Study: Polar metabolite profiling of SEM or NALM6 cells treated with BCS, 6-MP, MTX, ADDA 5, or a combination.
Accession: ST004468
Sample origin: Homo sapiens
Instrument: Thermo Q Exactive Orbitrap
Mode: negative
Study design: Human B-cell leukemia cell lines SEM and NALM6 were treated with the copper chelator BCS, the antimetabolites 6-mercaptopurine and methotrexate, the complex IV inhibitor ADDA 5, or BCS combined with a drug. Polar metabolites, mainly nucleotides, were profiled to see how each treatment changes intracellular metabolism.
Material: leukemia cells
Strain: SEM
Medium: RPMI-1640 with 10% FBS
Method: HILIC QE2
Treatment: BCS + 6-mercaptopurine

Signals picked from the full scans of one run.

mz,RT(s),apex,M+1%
447.059,566,2.9e5,-
432.061,566,2.9e5,-
345.058,568,8.5e5,-
213.982,568,6.8e5,-
229.047,568,4.7e5,-
231.051,568,4.1e5,-
275.013,568,3.9e5,-
450.090,568,3.5e5,-
365.036,568,3.2e5,-
397.964,568,3.0e5,-
505.065,568,2.8e5,-
337.042,568,2.8e5,-
291.009,568,2.6e5,-
550.060,568,2.4e5,-
397.111,568,2.1e5,-
337.089,569,9.6e5,-
360.094,569,2.8e5,-
327.047,569,2.1e6,-
255.062,569,7.4e5,5
242.068,569,4.3e5,-
322.050,569,3.7e5,-
682.132,569,2.6e5,-
333.068,569,2.5e5,-
507.080,569,2.2e5,-
381.981,571,2.4e6,-
461.074,571,7.5e5,10
135.058,571,7.5e5,-
183.030,571,6.8e5,-
254.991,571,5.9e5,-
201.022,571,5.3e5,-
155.000,571,5.3e5,-
249.062,571,5.2e5,-
140.037,571,4.3e5,-
468.099,571,3.0e5,-
472.056,571,2.9e5,13
263.041,571,2.9e5,-
534.959,571,2.6e5,-
458.040,571,2.1e5,-
571.055,571,2.1e5,-
322.078,571,2.1e5,-
551.071,571,2.1e5,-
535.075,571,2.0e5,-
314.052,571,1.9e5,-
284.268,571,1.9e5,-
278.060,572,8.6e5,24
489.069,572,2.9e5,-
247.046,572,1.7e6,25
321.047,572,1.6e6,-
291.072,572,5.9e5,-
201.041,572,4.9e5,-
359.060,572,4.9e5,-
259.046,572,4.1e5,-
153.021,572,3.9e5,-
171.031,572,3.4e5,-
197.007,572,3.1e5,-
93.035,572,2.1e5,-
237.062,572,2.0e5,-
230.067,572,1.8e5,-
246.062,572,1.8e5,-
396.971,573,1.6e5,-
85.029,573,2.7e6,-
393.048,573,2.3e6,15
71.014,573,1.8e6,-
292.067,573,1.5e6,12
392.052,573,6.6e5,-
219.052,573,5.9e5,-
319.079,573,5.3e5,-
327.034,573,4.7e5,6
528.023,573,4.2e5,-
382.984,573,4.1e5,-
389.034,573,3.9e5,-
211.002,573,3.5e5,-
137.037,573,3.2e5,-
125.026,573,3.0e5,-
338.073,573,2.9e5,10
206.031,573,2.9e5,-
245.039,573,2.7e5,-
278.052,573,2.5e5,-
379.089,573,2.3e5,-
407.084,573,2.3e5,-
259.984,573,2.2e5,-
460.078,573,1.9e5,-
229.959,573,1.9e5,-
248.041,573,1.8e5,-
258.985,573,1.7e5,-
389.084,575,3.4e5,-
290.990,575,5.6e5,24
161.010,575,4.9e5,-
175.008,575,4.5e5,-
390.049,575,3.8e5,-
477.069,575,2.9e5,-
495.080,575,2.2e5,-
383.977,575,2.1e5,-
361.023,575,2.1e5,-
409.008,575,2.0e5,-
174.963,576,1.4e6,-
344.060,576,5.2e5,-
262.057,576,3.8e5,-
317.032,576,3.2e5,-
295.067,576,2.3e5,-
